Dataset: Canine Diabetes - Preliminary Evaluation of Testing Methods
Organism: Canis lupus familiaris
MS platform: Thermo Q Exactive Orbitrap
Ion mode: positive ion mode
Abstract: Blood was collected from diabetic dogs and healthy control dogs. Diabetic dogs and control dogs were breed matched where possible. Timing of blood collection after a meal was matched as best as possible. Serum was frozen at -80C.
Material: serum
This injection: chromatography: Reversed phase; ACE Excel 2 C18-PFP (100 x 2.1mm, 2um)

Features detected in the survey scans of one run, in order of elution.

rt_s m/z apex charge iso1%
603 263.1609 2.5e5 - -
604 82.0221 5.7e5 - -
604 91.5044 1.9e5 - -
604 237.1090 2.2e5 1 14
604 223.1686 2.9e5 - -
606 82.5371 3.1e5 - -
606 79.0178 2.1e5 - -
606 89.5066 1.3e6 - -
606 95.0446 2.4e5 - -
606 92.5223 3.7e5 - -
607 82.5371 3.5e5 - -
607 79.0178 2.3e5 - -
607 106.0287 1.8e5 - -
607 95.0437 2.8e5 - -
607 83.5168 2.3e5 - -
608 99.0138 2.3e5 - -
608 91.5044 1.8e5 - -
609 95.0437 2.5e5 - -
610 191.1636 4.3e5 - -
610 82.0221 5.6e5 - -
610 213.1456 5.4e5 1 10
610 82.5370 2.9e5 - -
610 208.0388 4.6e5 - -
610 311.1456 2.0e5 - -
611 90.5067 4.1e5 - -
611 102.0060 3.0e5 - -
611 89.5066 1.3e6 - -
612 82.5371 3.4e5 - -
612 89.5066 1.3e6 - -
612 70.0125 7.6e5 - -
613 95.0438 2.9e5 - -
613 83.5168 2.1e5 - -
613 79.0178 2.2e5 - -
613 185.0229 3.7e5 - -
614 82.0221 5.5e5 - -
614 349.2573 1.9e5 1 24
614 89.5066 1.2e6 - -
615 82.5371 3.3e5 - -
615 82.0221 5.9e5 - -
616 89.5066 1.2e6 - -
617 89.5066 1.3e6 - -
617 70.0125 7.9e5 - -
617 82.0220 6.6e5 - -
618 102.0069 2.9e5 - -
618 221.0914 1.7e5 1 14
618 89.5066 1.3e6 - -
618 102.0626 2.5e5 - -
618 91.5045 1.8e5 - -
618 83.5168 1.9e5 - -
618 88.0756 2.6e5 - -
619 90.5068 4.4e5 - -
619 92.5222 3.4e5 - -
619 82.0220 5.6e5 - -
619 82.5371 3.1e5 - -
620 82.5371 2.8e5 - -
620 225.6111 3.5e5 2 30
620 84.0637 3.4e5 1 4
620 370.2584 2.1e5 1 26
620 263.1998 1.8e5 1 20
620 311.1457 1.7e5 1 18
620 317.2103 9.1e5 1 20
620 388.2683 6.4e5 1 22
620 393.2237 5.1e5 1 23
620 291.1946 2.1e5 1 17
620 500.3783 2.3e5 1 31
621 79.0178 2.0e5 - -
621 83.5168 1.8e5 - -
621 82.0221 5.1e5 - -
621 82.5371 3.2e5 - -
622 90.5067 4.5e5 - -
622 83.5168 2.4e5 - -
622 89.5066 1.2e6 - -
622 94.5456 2.3e5 - -
623 90.5067 4.6e5 - -
623 291.2157 2.3e5 1 17
623 89.5066 1.2e6 - -
624 83.5168 1.9e5 - -
624 288.2161 6.7e5 1 15
624 102.0064 2.9e5 - -
624 89.5066 1.3e6 - -
624 90.5067 4.9e5 - -
625 91.5044 2.1e5 - -
625 82.5371 3.1e5 - -
626 89.5066 1.2e6 - -
626 92.5223 3.6e5 - -
626 99.0138 2.1e5 - -
626 82.0220 5.1e5 - -
626 250.1430 3.3e5 1 18
627 123.0802 2.6e5 - -
627 79.0178 2.0e5 - -
627 83.5168 2.2e5 - -
627 91.5044 2.0e5 - -
628 427.2656 9.5e5 1 21
628 387.2731 2.5e5 1 29
628 422.3103 1.8e5 - -
628 89.5066 1.2e6 - -
628 405.2837 6.0e5 1 25
628 237.1843 4.3e5 1 17
628 242.6321 3.9e5 2 29
628 79.0178 1.9e5 - -
630 89.5066 1.3e6 - -
630 82.0221 5.9e5 - -
630 90.5067 5.1e5 - -
630 82.5371 3.3e5 - -
630 95.0438 3.1e5 - -
630 155.1063 2.5e5 1 6
630 457.2477 2.1e5 1 30
630 79.0178 1.9e5 - -
631 82.0221 5.2e5 - -
631 90.5067 4.9e5 - -
631 82.5371 3.0e5 - -
632 92.5223 3.2e5 - -
632 289.1539 1.8e5 1 18
632 102.0635 1.9e5 - -
632 82.0221 5.4e5 - -
632 83.5168 2.0e5 - -
633 226.1795 1.1e6 1 17
633 266.1719 6.3e5 1 15
633 182.5986 2.4e5 2 29
633 79.0178 1.9e5 - -
634 92.5223 3.3e5 - -
635 83.5168 2.1e5 - -
635 82.5371 2.9e5 - -
635 427.2655 1.3e6 1 23
635 422.3102 2.2e5 1 23
635 90.5067 5.9e5 - -
635 387.2730 4.4e5 1 23
635 242.6321 3.6e5 2 23
635 405.2835 3.2e5 1 29
635 79.0178 2.3e5 - -
635 222.1187 1.8e5 2 27
636 91.5044 2.3e5 - -
637 227.1635 1.2e6 1 14
637 209.1531 1.7e5 - -
637 82.5371 2.7e5 - -
639 155.1427 1.7e5 - -
639 82.5371 3.1e5 - -
639 89.5066 1.1e6 - -
639 95.0438 2.5e5 - -
639 83.5168 1.9e5 - -
640 70.0125 7.0e5 - -
640 92.5223 3.1e5 - -
640 199.1799 2.7e5 1 12
640 180.5283 2.0e5 2 18
640 89.0081 1.7e5 - -
640 237.0863 1.1e6 1 11
640 214.1795 2.1e5 1 17
641 256.1073 2.3e5 1 17
641 167.0699 4.7e5 1 11
641 79.0178 1.8e5 - -
642 82.0221 5.0e5 - -
642 82.5371 2.7e5 - -
642 210.1847 3.7e5 1 14
643 236.1615 2.2e5 - -
643 193.9732 1.8e5 - -
644 558.4204 2.4e5 1 28
644 218.1534 1.8e5 - -
644 91.5044 2.4e5 - -
644 82.0221 5.1e5 - -
645 83.5168 1.9e5 - -
645 92.5223 3.2e5 - -
645 79.0177 1.9e5 - -
646 353.2313 9.0e5 1 21
646 335.2206 8.1e5 1 24
646 216.6060 3.3e5 2 40
646 317.2101 2.5e5 1 22
646 90.5067 6.3e5 - -
646 82.0221 4.9e5 - -
646 83.5168 2.1e5 - -
648 91.5044 2.6e5 - -
648 79.0178 1.7e5 - -
649 82.0221 4.9e5 - -
649 83.5168 1.9e5 - -
650 89.5066 1.0e6 - -
650 102.0066 2.7e5 - -
650 82.5371 2.6e5 - -
651 89.5066 9.5e5 - -
651 82.0221 5.2e5 - -
651 246.2420 1.3e6 1 17
651 95.0437 2.3e5 - -
652 187.1259 6.1e5 1 11
652 86.0963 3.5e5 - -
652 158.0808 1.1e6 1 8
652 147.5694 3.2e5 - -
652 352.1534 2.2e5 1 22
653 112.0755 5.3e5 1 7
653 148.5492 4.0e5 - -
653 84.0637 3.8e5 - -
653 199.1072 2.5e5 1 6
653 215.5778 2.1e5 - -
653 311.1266 1.9e5 - -
653 106.0411 1.7e5 - -
653 169.0624 1.0e6 2 15
653 127.0563 2.3e5 - -
653 467.0941 1.8e5 1 28
654 90.5067 6.8e5 - -
654 89.5066 8.5e5 - -
654 83.5168 1.7e5 - -
654 82.5371 2.6e5 - -
655 261.1090 3.3e5 - -
655 91.5044 2.8e5 - -
655 95.0437 2.2e5 - -
655 83.5168 1.8e5 - -
655 90.5067 7.0e5 - -
656 269.1376 2.4e5 1 15
656 95.0438 2.5e5 - -
656 275.6437 3.3e5 2 28
657 353.2288 9.7e5 1 20
657 205.6137 7.8e5 2 23
657 512.3336 1.2e6 1 29
657 313.2363 6.0e5 1 17
657 348.2734 2.4e5 1 16
657 235.1133 1.8e5 2 29
657 82.5370 2.6e5 - -
657 82.0221 5.1e5 - -
658 79.0178 1.8e5 - -
658 366.2839 1.9e5 1 20
658 70.0124 6.3e5 - -
658 82.0220 4.6e5 - -
659 89.5066 9.2e5 - -
659 82.5371 2.6e5 - -
659 89.5066 8.7e5 - -
660 104.1067 5.7e5 1 5
660 275.6437 3.5e5 - -
660 327.1404 2.4e5 1 16
661 89.0081 2.0e5 - -
661 82.0221 4.7e5 - -
661 92.5223 2.9e5 - -
662 83.5168 1.9e5 - -
662 261.1090 7.1e5 1 15
662 82.5371 2.9e5 - -
662 89.5066 8.5e5 - -
662 90.5067 8.2e5 - -
662 239.1270 1.9e5 1 13
663 405.2835 6.2e5 - -
663 163.0387 2.7e5 - -
664 427.2656 1.2e6 - -
664 353.2288 1.4e6 1 20
664 226.1269 1.3e6 2 27
664 205.6137 8.3e5 2 23
664 192.1378 7.7e5 1 13
664 348.2734 3.8e5 1 19
664 313.2363 8.7e5 1 19
664 295.2258 6.5e5 1 22
664 185.1165 1.8e5 - -
664 79.0177 1.8e5 - -
664 327.1404 3.3e5 1 18
664 428.2690 3.1e5 1 19
665 90.5067 8.4e5 - -
665 222.1189 3.0e5 - -
665 195.1739 2.4e5 1 15
665 124.5434 2.0e5 - -
665 89.0080 1.9e5 - -
665 616.4622 1.9e5 1 34
666 90.5067 8.0e5 - -
666 89.5066 1.0e6 - -
666 91.5044 3.4e5 - -
666 123.0487 9.1e5 - -
666 82.0221 5.6e5 - -
666 82.5370 2.8e5 - -
666 102.5322 6.5e5 - -
667 90.5067 8.9e5 - -
667 91.5044 3.2e5 - -
667 102.0061 3.0e5 - -
667 83.5168 1.9e5 - -
667 202.1254 3.0e5 1 11
668 92.5223 2.8e5 - -
668 88.0756 2.6e5 - -
668 209.0915 3.3e5 1 12
668 82.5371 2.5e5 - -
669 253.0811 7.3e5 1 12
669 70.0124 6.0e5 - -
669 82.0221 4.8e5 - -
669 91.5043 3.6e5 - -
669 181.0403 2.5e5 2 24
670 82.5371 2.5e5 - -
670 456.3523 2.1e5 - -
670 90.5067 8.6e5 - -
671 134.0445 4.8e5 1 6
671 196.0964 3.3e5 1 12
671 92.5223 3.1e5 - -
671 95.0438 2.4e5 - -
671 157.1220 2.1e5 1 15
672 82.0221 4.6e5 - -
672 89.0080 2.0e5 - -
672 155.1063 2.0e5 - -
672 82.5371 2.6e5 - -
673 412.3257 2.2e5 1 31
674 95.0438 2.7e5 - -
675 89.0081 2.2e5 - -
675 89.5066 9.3e5 - -
675 102.0067 2.5e5 - -
676 215.1637 3.7e5 1 13
677 90.5067 9.7e5 - -
678 70.0125 5.5e5 - -
678 134.0445 4.3e5 1 6
678 89.0081 2.4e5 - -
678 82.0221 4.5e5 - -
678 211.1687 2.3e5 - -
679 229.1986 1.4e6 - -
679 268.1875 4.2e5 - -
679 74.0600 8.9e5 - -
679 174.6012 3.6e5 - -
679 95.0438 2.4e5 - -
679 158.1536 1.3e6 1 10
679 89.5066 8.6e5 - -
680 310.2156 5.2e5 1 23
680 82.5371 2.3e5 - -
680 82.0220 4.0e5 - -
681 102.0065 2.5e5 - -
681 266.1509 2.1e5 - -
681 91.5044 4.5e5 - -
681 70.0124 5.5e5 - -
681 225.1955 3.6e5 1 14
682 89.5066 8.8e5 - -
682 89.0081 2.3e5 - -
683 90.5067 1.0e6 - -
683 82.0221 4.5e5 - -
683 102.0606 2.7e5 - -
683 331.2469 2.2e5 1 22
683 79.0178 1.8e5 - -
683 166.0972 1.8e5 - -
683 89.0081 2.4e5 - -
684 273.2528 3.1e5 1 17
684 259.2372 1.7e5 - -
685 89.0080 1.8e5 - -
685 386.1376 2.6e5 1 23
685 164.0599 7.2e5 2 20
685 154.0334 6.8e5 2 17
685 149.0594 2.9e5 - -
685 207.0539 2.6e5 2 19
685 249.5621 2.5e5 2 29
685 144.0482 2.4e5 - -
685 186.0545 5.9e5 2 20
685 229.0490 5.3e5 2 23
685 173.0460 3.8e5 - -
685 310.1014 2.5e5 1 17
685 376.2009 2.3e5 1 29
685 167.0832 2.2e5 - -
685 167.5374 1.9e5 2 16
685 575.2329 1.9e5 1 33
686 143.5466 1.3e6 - -
686 103.0540 2.8e5 - -
686 131.0490 2.3e5 - -
686 151.5326 2.9e5 - -
686 152.5327 2.5e5 2 25
686 145.5299 2.4e5 - -
686 172.0455 2.0e5 2 30
686 248.5543 2.1e5 - -
687 79.0178 2.0e5 - -
687 327.1304 1.3e6 1 18
687 231.0758 6.8e5 1 15
687 171.0379 4.0e5 2 20
687 301.0743 3.5e5 1 26
687 171.1375 2.0e5 - -
687 159.0913 1.2e6 1 11
687 163.0519 1.1e6 2 16
687 84.0637 7.3e5 - -
687 146.0597 2.8e5 - -
687 173.5387 2.8e5 - -
687 268.0595 2.5e5 2 27
687 350.2062 2.4e5 1 20
687 602.4472 2.3e5 - -
687 173.0360 2.0e5 - -
687 132.0804 2.0e5 - -
687 142.5388 2.0e5 - -
687 130.0648 9.6e5 1 11
687 328.0594 3.4e5 1 17
687 183.5652 2.5e5 - -
687 172.0382 5.0e5 2 18
688 384.1216 2.1e5 1 17
688 471.3392 1.9e5 - -
688 82.0221 3.4e5 - -
688 424.3258 3.1e5 - -
688 90.5067 9.7e5 - -
688 70.0124 4.8e5 - -
688 91.5044 4.2e5 - -
688 102.0061 2.2e5 - -
689 89.5066 8.8e5 - -
689 82.0221 4.1e5 - -
689 172.1691 2.7e5 - -
689 89.0081 2.3e5 - -
690 89.5066 9.2e5 - -
690 70.0124 5.1e5 - -
690 558.4206 2.5e5 1 35
690 449.3262 2.3e5 1 16
691 343.2949 2.0e5 1 24
691 427.3129 2.5e5 - -
692 151.0750 2.8e5 - -
692 89.0081 2.5e5 - -
692 70.0124 4.7e5 - -
692 91.5044 4.8e5 - -
693 82.0221 4.0e5 - -
693 169.1582 3.1e5 - -
694 102.0074 2.2e5 - -
694 73.0646 2.2e5 - -
695 89.5066 8.6e5 - -
695 82.0220 4.0e5 - -
695 405.3000 2.3e5 2 47
695 514.3941 2.9e5 - -
